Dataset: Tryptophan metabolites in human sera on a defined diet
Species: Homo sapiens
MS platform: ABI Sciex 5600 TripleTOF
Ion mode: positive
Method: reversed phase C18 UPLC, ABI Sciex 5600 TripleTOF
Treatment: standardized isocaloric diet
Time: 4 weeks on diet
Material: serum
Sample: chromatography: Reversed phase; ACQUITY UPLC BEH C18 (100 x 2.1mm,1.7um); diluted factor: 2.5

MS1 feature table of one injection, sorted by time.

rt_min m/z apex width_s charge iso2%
6.40 95.057 1.2e2 18 - -
6.40 103.964 1.1e2 11 - -
6.40 182.980 9.9e1 9 - -
6.40 108.055 9.8e1 9 - -
6.40 166.106 8.9e1 16 - -
6.44 151.125 5.7e2 9 - -
6.44 215.149 5.6e2 14 - -
6.44 179.125 4.9e2 11 - -
6.44 116.984 1.2e2 28 - -
6.44 370.396 6.3e1 39 - -
6.44 74.065 6.2e1 69 - -
6.44 64.002 6.0e1 21 - -
6.44 56.014 4.4e1 44 - -
6.48 236.193 4.5e2 28 - -
6.48 220.135 3.9e2 25 - -
6.48 120.091 2.4e2 16 - -
6.48 123.065 2.3e2 18 - -
6.48 236.964 2.3e2 25 - -
6.48 140.105 2.1e2 60 - -
6.48 193.104 2.0e2 23 - -
6.48 124.098 1.9e2 25 - -
6.48 104.018 1.8e2 14 - -
6.48 213.135 1.8e2 18 - -
6.48 369.392 1.5e2 55 - -
6.48 172.995 1.4e2 14 - -
6.48 134.083 1.4e2 9 - -
6.48 101.972 1.3e2 18 - -
6.48 207.120 1.1e2 25 - -
6.48 258.915 9.3e1 37 - -
6.48 101.948 7.7e1 51 - -
6.48 162.012 6.9e1 18 - -
6.48 127.970 5.9e1 30 - -
6.48 218.951 5.0e1 18 - -
6.48 81.944 4.0e1 44 - -
6.52 87.050 7.9e2 7 - -
6.52 153.105 3.5e2 18 - -
6.52 117.969 1.5e2 34 - -
6.52 73.950 1.2e2 90 - -
6.52 112.085 5.7e1 32 - -
6.52 222.136 5.4e1 21 - -
6.56 171.012 4.2e2 9 - -
6.56 333.182 3.8e2 12 - -
6.56 391.329 3.5e2 30 - -
6.56 84.965 3.2e2 25 - -
6.56 149.107 3.2e2 23 - -
6.56 171.118 3.0e2 37 - -
6.56 341.132 2.6e2 14 - -
6.56 127.086 2.0e2 11 - -
6.56 171.098 1.4e2 21 - -
6.59 317.192 2.5e2 16 - -
6.59 115.950 1.3e2 16 - -
6.59 83.055 6.0e1 41 - -
6.59 101.067 4.4e1 18 - -
6.63 125.107 2.2e2 16 - -
6.63 143.120 8.8e1 25 - -
6.63 121.075 7.5e1 18 - -
6.63 85.035 3.9e1 30 - -
6.67 347.243 5.5e2 16 - -
6.67 421.289 5.3e2 7 - -
6.67 151.088 2.4e2 11 - -
6.67 257.166 2.1e2 23 - -
6.67 157.098 2.0e2 11 - -
6.67 237.195 2.0e2 9 - -
6.67 156.981 1.9e2 67 - -
6.67 109.074 1.7e2 39 - -
6.67 413.315 1.7e2 21 - -
6.67 249.137 1.5e2 16 - -
6.67 221.175 1.4e2 9 - -
6.67 371.361 1.3e2 25 - -
6.67 212.148 1.2e2 9 - -
6.67 139.088 1.1e2 44 - -
6.67 281.167 9.1e1 11 - -
6.67 367.342 6.0e1 28 - -
6.67 142.136 5.6e1 14 - -
6.67 253.242 4.9e1 9 - -
6.71 109.110 6.0e2 9 - -
6.71 97.974 4.4e2 16 - -
6.71 136.074 4.0e2 39 - -
6.71 126.974 3.1e2 62 - -
6.71 113.069 2.2e2 9 - -
6.71 242.132 1.2e2 18 - -
6.71 191.956 1.2e2 25 - -
6.71 187.075 8.8e1 30 - -
6.71 99.957 8.2e1 46 - -
6.71 297.166 8.1e1 30 - -
6.71 125.997 6.8e1 78 - -
6.71 127.123 4.9e1 14 - -
6.75 175.052 7.7e2 9 - -
6.75 167.122 4.2e2 7 - -
6.75 158.132 4.1e2 16 - -
6.75 181.103 3.8e2 11 - -
6.75 313.177 3.7e2 16 - -
6.75 327.113 2.9e2 11 - -
6.75 110.970 2.4e2 14 - -
6.75 215.044 2.2e2 14 - -
6.75 158.018 2.0e2 23 - -
6.75 141.080 2.0e2 14 - -
6.75 224.122 1.7e2 11 - -
6.75 100.940 1.5e2 18 - -
6.75 165.107 1.4e2 46 - -
